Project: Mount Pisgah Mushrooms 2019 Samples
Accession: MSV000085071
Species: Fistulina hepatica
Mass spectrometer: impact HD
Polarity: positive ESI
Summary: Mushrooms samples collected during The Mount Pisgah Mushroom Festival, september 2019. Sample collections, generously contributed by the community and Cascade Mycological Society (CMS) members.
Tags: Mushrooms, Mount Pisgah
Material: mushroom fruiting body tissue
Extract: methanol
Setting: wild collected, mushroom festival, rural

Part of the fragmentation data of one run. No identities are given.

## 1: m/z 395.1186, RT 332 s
[81.0423,7]
[109.0746,6]
[115.0280,20]
[116.0364,8]
[127.0311,10]
[145.0397,7]
[153.0468,9]
[178.0571,6]
[189.0508,8]
[202.0598,19]
[203.0688,11]
[215.0705,13]
[216.0758,8]
[226.0604,14]
[227.0715,12]
[228.0759,9]
[239.0686,11]
[240.0753,7]
[241.0877,12]
[252.0798,7]
[253.0946,8]
[395.1168,100]

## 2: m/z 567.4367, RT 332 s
[565.4216,100]
[567.4358,74]

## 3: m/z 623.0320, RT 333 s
[289.9307,4]
[290.9119,4]
[331.9438,7]
[351.9493,6]
[393.9631,15]
[395.9575,4]
[413.9718,9]
[415.9680,9]
[455.9823,16]
[457.9779,4]
[475.9891,17]
[477.9856,28]
[540.0039,85]
[541.0076,10]
[558.0162,26]
[623.0319,100]

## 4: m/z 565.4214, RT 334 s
[164.0602,2]
[191.0871,1]
[248.1244,1]
[565.4210,100]

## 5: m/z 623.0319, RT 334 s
[289.9310,6]
[329.9488,5]
[331.9435,8]
[333.9394,5]
[351.9514,6]
[353.9457,4]
[393.9650,15]
[413.9709,11]
[415.9664,11]
[455.9827,16]
[457.9776,4]
[475.9888,20]
[477.9850,25]
[540.0041,85]
[541.0073,8]
[558.0137,28]
[623.0314,100]

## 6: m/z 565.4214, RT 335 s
[164.0606,2]
[248.1245,1]
[565.4208,100]

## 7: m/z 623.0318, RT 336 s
[287.9360,5]
[289.9309,5]
[331.9452,10]
[351.9500,8]
[373.9590,4]
[393.9640,18]
[395.9581,5]
[413.9711,12]
[415.9668,13]
[455.9819,16]
[457.9763,5]
[475.9883,16]
[477.9856,36]
[540.0029,94]
[541.0071,7]
[558.0140,29]
[623.0309,100]

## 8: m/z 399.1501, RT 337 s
[81.0408,5]
[91.0248,7]
[105.0441,7]
[115.0307,10]
[117.0456,7]
[123.0951,4]
[145.0424,5]
[153.0435,4]
[165.0522,4]
[189.0514,5]
[191.0646,4]
[202.0611,11]
[203.0670,9]
[215.0717,11]
[216.0790,5]
[227.0678,7]
[229.0857,6]
[239.0697,6]
[242.0856,5]
[337.1085,5]
[397.1341,100]
[399.1533,26]

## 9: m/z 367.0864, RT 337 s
[91.0262,39]
[115.0296,72]
[116.0368,32]
[117.0437,34]
[128.0385,71]
[141.0124,42]
[155.0389,30]
[189.0511,89]
[190.0576,46]
[202.0607,92]
[203.0659,46]
[204.0703,28]
[213.0541,41]
[215.0673,72]
[216.0732,38]
[226.0616,100]
[227.0672,82]
[228.0770,51]
[239.0719,73]
[240.0736,25]
[255.0661,27]
[367.0859,65]

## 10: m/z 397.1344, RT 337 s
[109.0725,3]
[115.0282,6]
[117.0445,4]
[128.0376,3]
[145.0421,6]
[155.0392,3]
[179.0635,3]
[191.0659,3]
[202.0596,9]
[203.0674,11]
[204.0696,3]
[213.0550,2]
[215.0687,10]
[216.0754,5]
[227.0700,5]
[228.0781,5]
[229.0853,5]
[239.0712,5]
[240.0828,5]
[241.0842,2]
[253.0822,3]
[397.1339,100]

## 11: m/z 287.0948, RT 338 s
[165.0499,14]
[188.0428,8]
[189.0513,39]
[190.0560,13]
[200.0442,10]
[202.0599,82]
[203.0663,22]
[213.0533,61]
[214.0591,20]
[215.0695,27]
[226.0624,95]
[227.0697,100]
[228.0766,80]
[229.0847,22]
[237.0545,10]
[239.0711,38]
[240.0742,10]
[242.0575,17]
[255.0665,24]
[256.0742,22]
[257.0805,14]
[285.0782,14]

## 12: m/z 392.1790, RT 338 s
[91.0267,20]
[115.0309,19]
[116.0345,21]
[144.0347,21]
[145.0414,28]
[165.0501,22]
[189.0508,31]
[190.0569,21]
[202.0615,100]
[203.0681,35]
[215.0706,75]
[216.0742,49]
[217.0835,37]
[226.0618,29]
[227.0704,56]
[228.0761,40]
[229.0844,46]
[239.0724,59]
[240.0780,47]
[241.0849,51]
[253.0867,31]
[257.0829,19]
